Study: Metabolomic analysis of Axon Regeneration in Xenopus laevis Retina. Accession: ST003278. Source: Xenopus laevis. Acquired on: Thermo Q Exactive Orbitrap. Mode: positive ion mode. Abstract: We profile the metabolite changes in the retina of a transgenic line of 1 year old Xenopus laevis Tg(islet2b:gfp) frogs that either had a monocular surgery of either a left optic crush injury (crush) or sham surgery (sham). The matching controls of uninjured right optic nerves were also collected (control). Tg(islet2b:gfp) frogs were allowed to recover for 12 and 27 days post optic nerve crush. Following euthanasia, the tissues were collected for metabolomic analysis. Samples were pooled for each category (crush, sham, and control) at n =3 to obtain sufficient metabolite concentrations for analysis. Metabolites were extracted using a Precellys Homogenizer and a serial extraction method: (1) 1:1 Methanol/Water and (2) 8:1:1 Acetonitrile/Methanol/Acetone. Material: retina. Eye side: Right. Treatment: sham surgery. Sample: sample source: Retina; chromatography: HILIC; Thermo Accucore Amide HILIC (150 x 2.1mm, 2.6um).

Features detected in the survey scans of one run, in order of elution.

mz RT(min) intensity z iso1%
282.3149 13.90 1.2e6 1 18
279.0927 13.90 1.1e6 1 19
273.1666 13.90 1.1e6 1 13
83.0609 13.90 1.1e6 1 7
87.1002 13.90 9.3e5 - -
304.2991 13.90 9.1e5 1 26
256.2993 13.90 8.9e5 1 16
95.0607 13.90 8.7e5 - -
203.1751 13.90 8.0e5 1 14
103.0950 13.90 7.5e5 1 8
132.1018 13.90 7.4e5 1 9
125.1073 13.90 6.9e5 1 8
118.1227 13.90 6.4e5 1 8
300.3254 13.90 6.2e5 1 22
263.0883 13.90 6.1e5 1 17
167.1540 13.90 6.1e5 1 9
324.1504 13.90 6.0e5 1 22
100.1124 13.90 5.8e5 - -
144.9819 13.90 5.2e5 - -
353.1445 13.90 5.1e5 1 28
217.1043 13.90 4.9e5 1 6
97.0764 13.90 4.2e5 - -
89.1159 13.90 4.2e5 - -
360.3615 13.90 4.1e5 1 24
313.1977 13.90 4.0e5 1 18
94.0655 13.90 3.6e5 - -
79.9902 13.90 3.4e5 - -
296.2942 13.90 3.4e5 1 25
139.1227 13.90 3.3e5 1 8
116.1071 13.90 3.2e5 - -
119.1180 13.90 3.1e5 - -
153.1384 13.90 3.0e5 - -
196.2056 13.90 3.0e5 1 11
261.1303 13.90 2.8e5 1 9
108.0809 13.90 2.8e5 - -
277.1135 13.90 2.8e5 1 21
81.0452 13.90 2.7e5 - -
305.1563 13.90 2.7e5 - -
106.1114 13.90 2.5e5 - -
331.2082 13.90 2.5e5 1 17
155.1442 13.90 2.4e5 - -
123.0791 13.90 2.4e5 - -
597.3388 13.90 2.3e5 1 31
493.3125 13.90 2.3e5 1 18
114.1278 13.90 2.3e5 - -
620.4355 13.90 2.3e5 1 35
101.1077 13.90 2.2e5 - -
74.0719 13.90 2.1e5 - -
576.4095 13.90 2.1e5 1 34
641.3652 13.90 2.0e5 1 41
553.3127 13.90 2.0e5 1 25
146.9800 13.90 1.9e5 - -
312.2889 13.90 1.9e5 1 20
182.1900 13.90 1.8e5 1 12
74.0981 13.90 1.8e5 - -
141.1384 13.90 1.8e5 - -
532.3831 13.90 1.8e5 1 39
160.1329 13.90 1.8e5 - -
537.3387 13.90 1.6e5 1 30
150.1275 13.90 1.6e5 - -
337.1455 13.90 1.6e5 1 20
270.2785 13.90 1.6e5 1 15
685.3912 13.90 1.6e5 1 32
346.3096 13.90 1.6e5 1 26
193.1332 13.90 1.5e5 - -
215.1250 13.90 1.5e5 - -
349.1824 13.90 1.5e5 - -
127.1229 13.90 1.4e5 - -
371.0915 13.90 1.4e5 1 25
581.3649 13.90 1.4e5 1 33
226.9510 13.90 1.4e5 - -
122.0964 13.90 1.3e5 - -
393.2086 13.90 1.3e5 - -
664.4618 13.90 1.3e5 1 43
255.1561 13.90 1.3e5 - -
106.0653 13.90 1.3e5 - -
308.2424 13.90 1.2e5 1 19
318.2914 13.90 1.2e5 - -
280.2993 13.90 1.2e5 1 19
240.1800 13.90 1.2e5 - -
90.0917 13.90 1.2e5 - -
116.1435 13.90 1.2e5 - -
118.0863 13.90 1.2e5 - -
625.3909 13.90 1.2e5 1 26
318.2784 13.90 1.2e5 1 22
365.1564 13.90 1.2e5 - -
108.0577 13.90 1.2e5 - -
136.1119 13.90 1.1e5 - -
106.1139 13.90 1.1e5 - -
296.2425 13.90 1.1e5 - -
75.0940 13.90 1.1e5 - -
708.4876 13.90 1.1e5 1 46
71.0736 13.90 1.1e5 - -
88.0761 13.90 1.1e5 - -
74.0956 13.90 1.1e5 - -
330.3147 13.90 1.0e5 1 26
228.2681 13.90 1.0e5 - -
336.2736 13.90 9.8e4 - -
158.1537 13.90 9.6e4 - -
488.3569 13.90 9.6e4 1 20
